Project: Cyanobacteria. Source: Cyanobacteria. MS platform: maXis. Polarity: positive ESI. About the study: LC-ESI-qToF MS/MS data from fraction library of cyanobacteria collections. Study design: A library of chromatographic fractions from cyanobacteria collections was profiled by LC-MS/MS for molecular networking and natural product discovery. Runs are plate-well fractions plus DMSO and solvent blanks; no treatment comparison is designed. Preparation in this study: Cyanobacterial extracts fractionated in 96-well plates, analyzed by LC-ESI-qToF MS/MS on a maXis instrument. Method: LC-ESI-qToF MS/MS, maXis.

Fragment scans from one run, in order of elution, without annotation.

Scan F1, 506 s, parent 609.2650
200.953/8
282.041/6
297.232/6
367.025/6
431.164/5
461.203/7
478.235/8
485.239/8
503.250/10
521.265/6
531.235/12
532.237/7
550.253/14
559.237/9
591.252/16
607.356/6
607.397/7
609.271/100

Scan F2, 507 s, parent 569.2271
197.017/11
214.935/10
226.956/21
233.121/7
247.090/10
247.172/8
261.016/8
307.221/10
317.067/7
355.191/9
360.031/10
406.226/7
452.813/9
494.827/8
533.327/8
555.384/9
566.461/8
569.229/100

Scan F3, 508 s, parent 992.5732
127.078/6
176.104/5
227.953/5
240.144/5
288.929/5
355.187/5
375.119/5
462.318/100
462.486/6
463.321/32
464.321/15
465.348/6
466.534/8
519.387/5
553.252/40
561.357/5
796.952/6
958.914/5

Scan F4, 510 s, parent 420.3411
161.140/10
167.032/11
169.089/9
182.051/10
192.137/8
207.106/8
208.175/10
220.060/10
248.202/14
248.231/8
249.208/31
266.204/9
270.988/9
278.209/21
290.211/57
292.890/10
402.328/29
420.345/100

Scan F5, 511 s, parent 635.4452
158.962/11
189.106/11
197.104/12
226.948/14
295.126/11
307.113/10
313.212/13
349.230/12
366.229/10
430.923/12
458.749/12
491.296/11
498.896/13
503.280/11
575.489/13
632.408/16
633.430/41
635.448/100

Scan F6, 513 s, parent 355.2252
100.077/2
103.076/2
113.080/2
123.119/2
143.115/2
151.114/2
152.149/2
161.138/2
169.076/2
182.089/2
247.084/1
268.928/2
288.920/2
295.290/2
313.241/2
315.114/2
353.306/3
355.229/100

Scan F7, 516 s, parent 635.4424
207.100/16
209.114/5
303.147/7
305.175/7
305.206/11
347.219/7
349.234/13
350.241/6
354.270/10
355.226/5
356.229/6
362.921/7
365.231/7
430.920/8
533.344/6
534.349/5
633.423/18
635.447/100

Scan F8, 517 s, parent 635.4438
209.111/9
277.156/9
303.226/12
305.173/12
305.210/13
321.197/9
333.230/10
337.156/10
347.224/20
349.232/20
362.925/20
379.201/9
489.282/9
531.305/10
533.340/12
534.344/12
633.423/24
635.447/100

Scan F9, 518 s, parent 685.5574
226.954/3
240.148/3
250.154/3
291.200/2
300.925/2
328.232/3
347.224/4
353.302/3
354.276/100
355.226/17
355.281/26
356.237/5
356.277/6
357.232/4
358.188/3
407.226/3
601.506/3
683.543/3

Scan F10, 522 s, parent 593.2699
105.070/11
304.252/13
411.167/11
447.212/16
452.088/11
459.217/11
461.218/15
477.319/13
506.258/12
526.345/12
529.235/11
533.259/59
534.258/23
535.275/11
565.264/11
591.384/26
591.431/13
593.277/100

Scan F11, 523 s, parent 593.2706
237.115/5
263.129/6
295.193/6
301.201/9
321.169/5
330.232/6
331.209/9
344.226/6
433.246/5
460.225/8
461.241/10
505.215/6
521.315/6
533.250/17
562.275/6
590.383/7
591.430/12
593.275/100

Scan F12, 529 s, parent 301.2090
123.114/5
137.128/5
185.979/8
197.135/7
222.232/8
228.248/7
229.012/6
239.238/6
240.241/17
255.085/6
257.248/15
258.248/33
260.261/6
275.264/5
276.257/9
299.176/5
299.311/6
301.212/100

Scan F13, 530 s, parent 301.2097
95.089/2
101.065/2
104.077/2
122.109/2
140.121/2
151.148/2
222.234/2
239.237/4
240.241/7
257.248/8
258.250/28
259.252/3
275.258/2
276.265/7
277.266/3
298.314/2
299.318/2
301.211/100

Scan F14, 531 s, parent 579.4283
179.109/2
219.101/2
267.065/3
301.211/100
302.217/14
303.213/3
334.086/3
336.245/3
342.241/3
343.231/3
393.256/2
447.259/2
459.545/3
509.333/2
544.345/2
576.436/2
577.360/6
579.431/74

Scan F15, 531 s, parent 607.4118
190.067/7
239.047/6
249.138/8
265.146/8
266.141/8
293.172/10
301.215/8
306.116/9
309.193/7
310.165/8
333.168/8
367.257/8
403.270/7
543.376/10
561.377/18
562.381/17
605.413/10
607.417/100

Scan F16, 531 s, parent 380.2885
97.060/4
113.131/4
144.111/4
167.109/4
204.123/4
207.122/4
279.223/5
295.193/15
313.206/11
314.206/5
331.215/33
332.224/6
333.255/5
337.227/4
349.214/6
361.316/4
378.302/4
380.292/100

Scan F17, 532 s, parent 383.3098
93.074/3
100.073/3
169.094/3
290.754/3
295.192/10
313.204/11
314.218/3
331.214/15
332.216/3
339.797/3
349.227/4
360.247/3
363.308/3
377.218/3
380.188/3
380.289/6
381.295/13
383.312/100

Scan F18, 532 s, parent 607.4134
115.955/7
123.100/8
209.118/8
229.123/12
241.184/13
248.136/6
256.170/6
265.144/18
267.193/7
269.109/7
277.221/6
281.172/6
333.158/7
345.134/8
561.375/22
562.386/7
605.402/30
607.420/100

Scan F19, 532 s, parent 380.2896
97.071/11
135.119/11
137.056/8
139.112/9
162.984/11
221.111/9
251.089/8
295.192/31
313.204/63
314.218/10
329.313/8
331.214/46
332.219/10
361.350/11
373.366/8
377.276/8
377.303/9
380.293/100

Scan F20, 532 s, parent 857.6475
205.113/7
301.210/100
301.329/8
302.217/14
302.882/8
342.234/8
347.123/8
359.211/9
379.258/8
409.227/8
414.065/8
415.224/9
417.222/8
441.310/8
485.317/12
504.444/9
528.184/8
857.652/53

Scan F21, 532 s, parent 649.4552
228.052/12
251.131/11
301.212/22
329.181/14
349.238/13
373.212/13
379.233/14
397.276/16
436.257/12
449.286/12
576.399/14
579.440/11
605.443/11
626.436/12
645.461/12
646.487/17
647.440/60
649.464/100

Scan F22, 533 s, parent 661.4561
295.189/13
313.208/18
331.214/17
347.218/28
349.228/32
375.257/14
402.301/16
413.341/32
422.348/19
449.282/14
531.379/15
532.464/14
573.374/26
574.374/18
588.392/14
659.322/17
659.431/19
661.459/100

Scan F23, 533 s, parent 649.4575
207.121/12
221.111/15
224.130/15
251.119/15
291.150/21
307.165/12
308.144/17
347.223/18
361.231/17
365.251/14
391.237/13
395.209/17
545.302/13
625.430/20
629.420/19
631.460/15
647.434/56
649.464/100

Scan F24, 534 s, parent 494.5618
195.089/6
207.134/5
226.952/5
239.054/5
240.156/6
242.241/6
277.217/9
288.923/10
292.246/6
313.208/5
318.699/6
407.211/6
419.225/5
433.374/6
489.820/6
491.332/6
492.215/5
494.566/100

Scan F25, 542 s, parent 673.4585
144.090/8
160.083/8
164.082/8
164.125/7
242.144/7
257.120/10
265.149/8
277.215/8
301.200/7
313.201/7
327.222/12
346.223/8
530.334/7
572.323/8
607.426/13
669.951/8
671.462/11
673.464/100

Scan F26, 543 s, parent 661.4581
193.125/6
207.098/6
209.118/5
239.065/7
276.155/5
294.148/6
327.231/6
328.227/6
347.220/15
349.230/6
363.202/10
390.271/7
473.321/5
477.231/6
546.325/5
620.395/6
659.437/8
661.463/100

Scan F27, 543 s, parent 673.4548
52.049/10
139.053/13
163.114/10
203.026/11
290.208/11
347.197/10
363.200/11
417.177/12
435.198/10
503.242/12
503.287/12
541.451/12
605.387/10
607.414/15
608.420/11
635.201/10
670.434/14
673.460/100

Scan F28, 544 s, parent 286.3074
109.105/8
122.100/6
152.950/10
154.962/7
155.101/7
163.150/7
186.188/8
200.931/7
204.055/7
220.939/15
229.223/7
248.244/11
249.115/8
251.158/7
266.231/7
267.158/7
284.292/52
286.309/100

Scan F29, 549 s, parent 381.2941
109.103/14
127.110/9
189.087/8
228.925/8
271.279/8
295.194/16
299.177/7
301.213/8
313.205/17
333.277/8
336.267/8
339.179/11
349.241/8
357.188/10
365.106/8
365.313/8
379.319/12
381.296/100

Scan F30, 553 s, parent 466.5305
145.105/4
168.068/7
169.075/4
173.144/5
198.052/5
213.137/4
226.953/4
243.294/4
279.243/5
282.141/4
328.187/4
369.250/4
396.413/5
432.303/4
463.318/7
464.338/4
464.430/5
466.534/100

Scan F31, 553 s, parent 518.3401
148.040/21
178.060/9
201.136/9
201.170/9
208.054/8
221.067/23
253.055/15
276.084/28
277.092/9
290.113/10
291.151/8
332.176/8
417.287/9
421.321/9
482.782/10
500.332/8
501.331/9
518.342/100

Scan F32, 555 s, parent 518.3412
134.023/4
190.045/7
191.046/3
208.057/5
221.068/13
253.048/9
276.084/29
277.084/4
291.184/5
342.187/4
389.261/3
451.209/4
481.812/4
500.333/7
501.336/4
515.319/3
516.344/5
518.345/100

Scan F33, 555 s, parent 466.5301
151.041/5
171.035/5
181.160/5
201.041/4
226.951/5
242.281/9
243.303/4
255.167/5
282.141/6
287.897/5
327.233/6
330.232/7
381.270/5
422.950/6
423.269/5
427.308/5
464.349/5
466.534/100

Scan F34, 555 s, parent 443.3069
95.089/16
129.065/7
158.959/7
161.127/8
191.183/9
245.235/7
257.248/7
271.164/8
301.163/8
312.166/7
332.819/7
343.218/7
357.038/8
398.107/7
409.792/9
425.297/8
441.354/100
443.311/14

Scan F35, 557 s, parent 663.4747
235.127/8
294.933/5
331.216/5
347.219/5
348.232/6
349.231/20
350.282/5
391.258/6
436.115/6
503.241/5
517.282/5
561.376/8
564.372/5
605.283/5
615.358/5
644.383/5
661.445/7
663.475/100

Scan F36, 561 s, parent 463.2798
123.118/32
160.882/35
198.932/29
221.150/25
233.044/25
249.143/32
270.322/27
282.120/25
310.210/25
330.263/26
345.230/25
378.224/24
388.303/24
395.232/29
407.208/27
431.325/30
460.789/28
463.280/100

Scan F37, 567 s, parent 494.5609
127.081/30
164.032/27
220.930/45
226.954/100
243.280/35
266.070/30
288.915/33
331.682/30
354.368/32
360.898/27
369.747/33
440.114/28
440.277/31
455.123/36
463.315/34
478.195/31
491.134/33
492.555/32

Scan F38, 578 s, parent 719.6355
122.096/21
132.990/7
158.957/7
176.114/8
211.115/8
226.943/9
240.061/7
340.180/7
346.283/7
359.960/8
360.326/100
360.398/7
361.200/7
361.328/33
382.309/8
551.642/9
584.812/7
717.481/8

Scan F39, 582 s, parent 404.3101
93.074/4
149.097/5
149.136/4
199.149/5
226.945/5
244.217/4
247.243/6
283.277/5
336.993/4
357.337/4
383.378/4
384.335/5
385.304/4
401.343/6
402.264/6
402.292/4
402.350/14
404.313/100

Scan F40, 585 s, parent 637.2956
226.955/34
333.173/19
362.930/13
430.916/33
504.304/14
545.257/57
545.312/15
546.262/17
559.273/27
560.293/17
564.270/15
573.259/15
574.259/15
619.293/24
620.292/16
634.395/29
635.452/64
637.302/100

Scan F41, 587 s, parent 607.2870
177.051/5
226.951/7
264.142/5
434.246/6
446.223/5
460.220/8
461.229/7
505.220/6
506.241/5
518.232/8
519.244/5
520.241/6
547.274/25
548.275/20
549.277/6
593.296/5
604.420/10
607.290/100

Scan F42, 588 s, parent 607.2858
145.031/7
177.056/5
283.179/4
342.154/4
447.216/5
460.220/6
461.231/7
487.242/4
488.274/7
491.892/4
547.270/17
548.274/11
555.942/4
575.250/4
576.266/4
604.347/5
604.417/8
607.291/100

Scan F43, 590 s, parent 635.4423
195.141/4
226.951/9
266.134/6
291.189/4
333.165/7
362.926/6
363.203/5
379.203/7
430.908/10
545.261/5
589.392/8
590.424/4
598.395/4
619.285/6
633.145/8
633.424/8
633.496/6
635.448/100

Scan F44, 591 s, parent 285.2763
103.073/9
107.085/11
111.080/6
117.090/6
123.118/6
125.098/5
135.114/6
139.116/14
153.129/6
167.187/6
174.164/6
187.167/6
201.183/10
205.196/6
215.201/16
233.221/6
265.247/8
285.279/100

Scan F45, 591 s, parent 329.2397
95.088/6
102.100/7
137.107/8
192.186/7
240.187/8
245.304/6
256.257/6
257.273/6
268.275/9
271.174/6
285.277/12
286.291/8
287.006/6
287.184/7
306.339/6
326.338/8
327.351/12
329.242/100

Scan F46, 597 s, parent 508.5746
165.162/10
221.156/9
262.174/9
284.295/11
304.908/9
306.896/8
370.261/9
398.266/11
400.362/10
414.762/10
439.811/9
441.323/21
489.756/11
498.819/10
500.594/9
505.332/10
506.359/10
508.581/100

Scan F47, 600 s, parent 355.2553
113.078/9
167.073/9
168.148/9
220.949/12
259.022/10
266.131/7
288.928/7
312.297/8
330.865/7
331.309/8
333.303/9
338.331/9
341.242/8
351.886/10
353.127/9
353.260/12
353.352/9
355.258/100

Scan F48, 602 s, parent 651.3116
109.098/11
137.093/11
158.970/11
243.940/12
266.147/11
268.311/11
407.221/20
446.894/12
447.915/12
476.213/21
503.233/13
549.270/16
559.273/14
560.267/20
579.290/12
581.409/11
649.478/22
651.314/100

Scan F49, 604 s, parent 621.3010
445.203/2
460.223/5
461.226/7
462.231/3
487.242/3
506.262/2
519.244/3
547.267/16
548.269/9
549.281/12
550.287/3
575.268/2
592.270/2
618.436/4
618.487/2
619.437/2
619.464/2
621.305/100

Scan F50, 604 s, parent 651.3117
158.965/13
486.230/13
489.240/13
503.239/13
513.233/12
533.239/15
549.293/12
559.267/58
560.269/36
561.319/12
587.261/27
588.267/25
589.268/23
603.415/15
633.302/31
635.317/12
649.455/22
651.315/100

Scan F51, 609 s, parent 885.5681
158.967/4
226.951/8
228.979/4
301.146/6
413.266/45
414.270/17
494.565/30
495.299/100
495.566/14
496.304/46
497.305/4
498.314/4
513.309/6
536.330/6
537.328/4
545.182/5
715.127/3
885.581/8

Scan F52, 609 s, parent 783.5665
174.962/6
301.146/5
302.157/5
342.121/5
352.993/5
373.247/4
393.298/100
394.012/5
394.210/5
394.299/19
395.309/8
413.264/50
414.271/17
415.071/4
415.278/5
622.173/5
703.771/5
780.598/6

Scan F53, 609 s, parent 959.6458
386.788/7
400.948/7
404.831/7
413.265/100
414.270/38
415.275/22
420.792/6
491.375/6
539.242/6
563.287/6
566.916/8
567.404/7
569.255/20
569.383/65
570.375/17
571.268/15
795.149/6
839.886/6

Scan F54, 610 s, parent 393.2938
109.065/5
113.150/5
120.871/5
121.030/5
122.032/5
137.133/5
147.124/6
149.023/100
150.026/6
151.029/8
167.035/21
207.083/5
226.954/5
254.875/5
289.216/5
391.210/5
391.332/8
393.297/46

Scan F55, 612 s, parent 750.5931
184.892/11
189.018/14
271.220/14
301.143/23
322.876/8
338.340/28
351.315/7
360.344/7
369.890/9
411.041/7
413.263/100
413.339/10
414.266/47
538.810/8
566.829/8
590.402/7
710.416/7
748.441/7

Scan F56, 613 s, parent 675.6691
100.072/5
114.097/3
123.114/3
135.115/5
140.140/3
143.145/3
156.139/4
171.186/3
221.227/3
223.209/4
303.303/8
321.316/12
322.321/4
338.341/100
339.342/22
340.353/6
374.872/3
422.177/3

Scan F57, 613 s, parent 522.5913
152.070/6
165.118/5
184.891/5
189.048/6
231.098/5
252.083/6
320.866/5
360.324/7
386.185/5
400.390/7
413.276/5
447.070/5
488.115/6
506.539/6
519.355/5
519.558/7
520.979/5
522.596/100

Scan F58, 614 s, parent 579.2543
215.139/10
377.165/11
424.233/10
451.302/11
452.203/15
461.241/18
479.243/15
494.579/10
503.246/88
504.248/27
505.260/10
535.258/19
536.281/13
537.316/11
551.255/16
552.246/11
576.428/13
579.262/100

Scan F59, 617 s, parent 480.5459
135.000/7
195.142/7
228.101/8
252.875/7
256.257/8
284.326/7
296.913/6
357.235/7
365.689/8
413.266/7
414.269/7
423.336/6
441.294/7
445.780/6
477.335/7
477.399/11
478.395/9
480.550/100

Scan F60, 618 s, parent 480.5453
144.073/8
184.887/7
194.061/8
256.297/6
268.301/6
307.186/8
357.268/6
412.096/6
413.262/10
436.982/8
439.294/7
448.068/8
455.353/6
474.869/6
477.386/9
478.535/7
478.750/7
480.548/100

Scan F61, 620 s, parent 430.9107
107.095/9
148.069/5
158.964/12
173.100/5
207.022/6
226.950/100
227.959/5
228.955/7
311.301/10
320.853/7
355.367/6
369.335/5
372.344/6
384.290/6
397.343/8
428.315/6
429.261/7
429.299/11

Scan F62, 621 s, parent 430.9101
90.975/4
156.090/4
158.964/16
226.950/100
227.955/7
252.876/5
261.174/5
267.269/4
294.939/4
311.303/5
332.664/5
364.251/6
410.349/5
428.369/5
428.721/6
429.212/5
429.245/9
429.328/14

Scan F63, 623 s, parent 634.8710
158.965/49
226.151/18
226.951/68
301.140/19
362.926/34
430.914/52
498.905/21
520.244/26
531.344/20
555.365/19
561.286/100
562.201/17
562.291/25
563.296/57
569.373/18
570.378/23
607.291/17
632.449/18

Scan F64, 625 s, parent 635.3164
158.967/6
226.951/16
294.937/6
362.926/18
430.915/16
447.208/4
498.909/7
533.275/4
561.285/24
562.285/10
563.301/8
564.300/6
569.380/4
571.064/4
632.440/4
633.415/6
633.457/7
635.324/100

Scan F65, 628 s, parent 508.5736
158.963/9
177.124/9
184.895/9
201.869/11
226.957/13
239.229/8
256.254/13
284.291/23
301.972/9
306.894/16
316.789/8
381.801/9
441.332/9
445.813/9
467.349/10
474.791/10
493.565/9
508.580/100

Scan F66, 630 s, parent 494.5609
158.960/3
224.911/2
226.954/15
242.287/4
251.190/2
288.917/4
308.895/2
333.216/2
335.797/2
362.926/4
381.281/2
393.350/2
414.338/2
451.296/2
455.127/2
492.395/2
492.552/6
494.568/100

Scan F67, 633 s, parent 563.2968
158.964/4
226.950/8
294.937/3
362.926/8
430.913/6
433.203/5
434.210/4
434.247/5
435.250/6
436.254/4
447.214/3
461.233/3
506.241/5
507.278/3
535.269/8
535.299/9
561.282/3
563.299/100

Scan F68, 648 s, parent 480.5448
142.154/6
174.123/6
301.194/6
302.858/5
318.702/8
369.278/7
390.216/5
410.896/7
413.272/6
441.297/63
442.300/18
443.307/7
443.343/13
459.319/7
478.518/6
478.745/6
480.548/100

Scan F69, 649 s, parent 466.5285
93.068/6
131.083/9
158.965/8
184.889/11
226.951/7
242.284/7
350.826/6
352.786/6
357.279/8
395.372/6
413.025/5
423.371/7
425.705/6
427.352/9
429.326/6
430.201/5
463.399/5
466.534/100

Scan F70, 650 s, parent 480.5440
140.956/5
182.900/6
204.963/4
242.296/5
252.890/5
269.875/5
329.317/6
420.837/5
441.296/44
442.297/18
443.313/5
458.377/6
474.323/5
476.484/5
477.201/6
477.314/4
478.319/4
480.549/100

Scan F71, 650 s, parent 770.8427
130.168/11
158.964/23
226.953/100
263.128/9
294.124/11
350.987/9
352.847/9
362.923/18
365.167/10
430.916/38
498.891/21
499.906/9
566.889/28
567.276/9
570.385/9
634.873/9
657.496/9
770.848/10

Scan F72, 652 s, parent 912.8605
158.961/9
226.953/16
301.209/9
362.915/9
363.199/8
430.914/8
431.933/10
441.301/13
457.271/8
493.270/8
493.393/8
494.565/100
495.568/36
607.089/8
702.868/19
744.885/9
779.534/8
909.643/12

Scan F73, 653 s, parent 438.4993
170.996/1
185.887/2
215.258/1
270.316/1
301.225/1
306.893/1
352.136/2
371.164/3
372.167/1
396.306/1
396.366/2
397.147/1
401.266/1
416.462/1
418.032/1
436.252/1
436.364/2
438.502/100

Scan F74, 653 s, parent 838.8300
158.965/13
226.951/100
227.954/13
288.928/8
362.924/27
430.918/16
438.180/9
438.506/9
441.295/11
442.315/9
498.896/12
534.812/10
565.366/10
566.887/16
567.904/9
631.150/9
634.869/26
702.861/18
